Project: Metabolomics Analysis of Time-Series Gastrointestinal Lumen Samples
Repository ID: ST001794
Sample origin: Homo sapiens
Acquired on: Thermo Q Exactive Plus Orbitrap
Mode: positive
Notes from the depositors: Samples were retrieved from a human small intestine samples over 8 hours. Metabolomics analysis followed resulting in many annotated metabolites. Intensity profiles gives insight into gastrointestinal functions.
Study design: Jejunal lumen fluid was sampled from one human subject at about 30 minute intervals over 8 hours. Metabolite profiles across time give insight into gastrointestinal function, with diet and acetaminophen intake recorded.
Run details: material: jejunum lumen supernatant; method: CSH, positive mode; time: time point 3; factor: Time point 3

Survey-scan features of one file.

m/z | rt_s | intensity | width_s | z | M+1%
122.0969 | 263 | 1.3e5 | 9 | - | -
514.4847 | 263 | 1.2e5 | 2 | - | -
449.3617 | 264 | 3.8e5 | 3 | - | -
435.3961 | 264 | 3.4e5 | 3 | 1 | 29
427.3798 | 264 | 3.3e5 | 3 | 1 | 28
198.1775 | 264 | 2.7e5 | 12 | - | -
444.4063 | 264 | 2.6e5 | 3 | 1 | 34
390.3380 | 264 | 6.3e5 | 3 | 1 | 29
442.3555 | 264 | 2.4e5 | 4 | - | -
412.3203 | 264 | 1.1e5 | 2 | - | -
477.4427 | 264 | 1.1e5 | 1 | - | -
214.1164 | 265 | 1.4e5 | 4 | - | -
135.1021 | 265 | 5.8e5 | 6 | - | -
196.1619 | 266 | 1.3e5 | 4 | - | -
158.0199 | 266 | 1.1e5 | 10 | - | -
164.9307 | 266 | 1.1e5 | 10 | - | -
449.3980 | 266 | 1.1e5 | 3 | - | -
447.3485 | 267 | 6.2e5 | 15 | 1 | 33
214.0643 | 267 | 1.6e5 | 6 | - | -
144.1752 | 267 | 1.4e5 | 3 | - | -
362.9276 | 267 | 4.6e5 | 34 | - | -
466.8868 | 267 | 1.6e5 | 11 | - | -
131.1629 | 268 | 5.7e5 | 17 | - | -
405.3354 | 268 | 1.2e5 | 4 | - | -
469.3306 | 268 | 5.5e5 | 11 | 1 | 39
214.1438 | 268 | 3.0e5 | 4 | - | -
441.3357 | 268 | 2.0e5 | 3 | - | -
457.3098 | 268 | 1.3e5 | 3 | - | -
142.1595 | 268 | 1.2e5 | 2 | - | -
215.1058 | 268 | 1.1e5 | 5 | - | -
359.3282 | 268 | 1.0e5 | 3 | - | -
356.9107 | 269 | 2.7e5 | 44 | - | -
424.8983 | 269 | 1.9e5 | 27 | - | -
135.1020 | 269 | 6.1e5 | 6 | - | -
217.1056 | 269 | 1.7e5 | 14 | - | -
608.8789 | 269 | 1.6e5 | 16 | - | -
598.8499 | 269 | 1.4e5 | 4 | - | -
383.3322 | 269 | 1.2e5 | 3 | - | -
462.1483 | 270 | 3.9e5 | 4 | 1 | 46
803.5464 | 270 | 3.1e5 | 11 | 1 | 56
429.2417 | 270 | 7.3e5 | 29 | 1 | 30
214.1506 | 270 | 4.5e5 | 11 | - | -
488.8742 | 270 | 1.6e5 | 11 | - | -
689.5617 | 271 | 6.4e5 | 4 | 1 | 40
415.2740 | 271 | 2.5e5 | 31 | - | -
436.3291 | 271 | 1.2e5 | 7 | - | -
466.5365 | 271 | 1.1e5 | 3 | - | -
570.5491 | 271 | 1.1e5 | 4 | - | -
214.0324 | 272 | 6.5e5 | 13 | - | -
196.1599 | 272 | 1.7e5 | 22 | - | -
214.1128 | 273 | 2.1e5 | 3 | - | -
140.9979 | 273 | 9.9e4 | 21 | - | -
214.1445 | 273 | 5.4e5 | 3 | - | -
420.8866 | 274 | 2.5e5 | 33 | - | -
198.1965 | 274 | 1.4e5 | 10 | - | -
214.0290 | 275 | 2.3e5 | 4 | - | -
138.0919 | 275 | 1.2e5 | 4 | - | -
302.1417 | 275 | 1.2e5 | 3 | - | -
618.5153 | 275 | 2.5e5 | 3 | 1 | 48
632.5311 | 275 | 2.0e5 | 3 | 1 | 43
252.0468 | 275 | 1.7e5 | 23 | - | -
354.8958 | 275 | 1.0e5 | 4 | - | -
531.4100 | 276 | 7.1e5 | 4 | 1 | 32
576.4684 | 276 | 3.2e5 | 3 | 1 | 33
218.9206 | 276 | 1.8e5 | 28 | - | -
398.8991 | 276 | 1.3e5 | 9 | - | -
410.8577 | 276 | 1.2e5 | 9 | - | -
472.9039 | 277 | 2.2e5 | 32 | - | -
173.0792 | 277 | 1.7e5 | 8 | - | -
414.8699 | 277 | 1.4e5 | 6 | - | -
214.1166 | 277 | 1.2e5 | 6 | - | -
198.1775 | 278 | 2.8e5 | 10 | - | -
214.1489 | 278 | 6.7e5 | 9 | - | -
258.1507 | 278 | 1.4e5 | 10 | - | -
159.0272 | 278 | 1.1e5 | 23 | - | -
135.1021 | 279 | 6.1e5 | 7 | - | -
180.1026 | 279 | 1.5e5 | 11 | - | -
214.1131 | 279 | 1.9e5 | 3 | - | -
498.9029 | 279 | 1.0e5 | 3 | - | -
288.9231 | 279 | 5.5e5 | 81 | - | -
214.0640 | 279 | 1.7e5 | 5 | - | -
214.9575 | 280 | 1.5e5 | 17 | - | -
436.3293 | 280 | 1.3e5 | 5 | - | -
756.5614 | 280 | 1.0e5 | 2 | - | -
352.8990 | 280 | 2.5e5 | 34 | - | -
294.9400 | 280 | 2.1e5 | 33 | - | -
540.8914 | 281 | 2.0e5 | 28 | - | -
214.1164 | 281 | 1.5e5 | 2 | - | -
368.3900 | 281 | 1.2e5 | 3 | - | -
534.8745 | 281 | 1.4e5 | 20 | - | -
385.3481 | 282 | 4.3e5 | 4 | 1 | 31
237.0772 | 282 | 1.3e5 | 11 | - | -
167.1549 | 282 | 1.2e5 | 5 | - | -
755.5588 | 282 | 1.3e5 | 7 | - | -
739.5745 | 282 | 1.1e5 | 6 | - | -
214.0339 | 283 | 6.5e5 | 15 | 1 | 12
717.5935 | 283 | 5.1e5 | 5 | 1 | 48
346.8823 | 283 | 1.5e5 | 28 | - | -
142.0043 | 283 | 3.3e5 | 16 | - | -
225.2101 | 283 | 2.1e5 | 44 | - | -
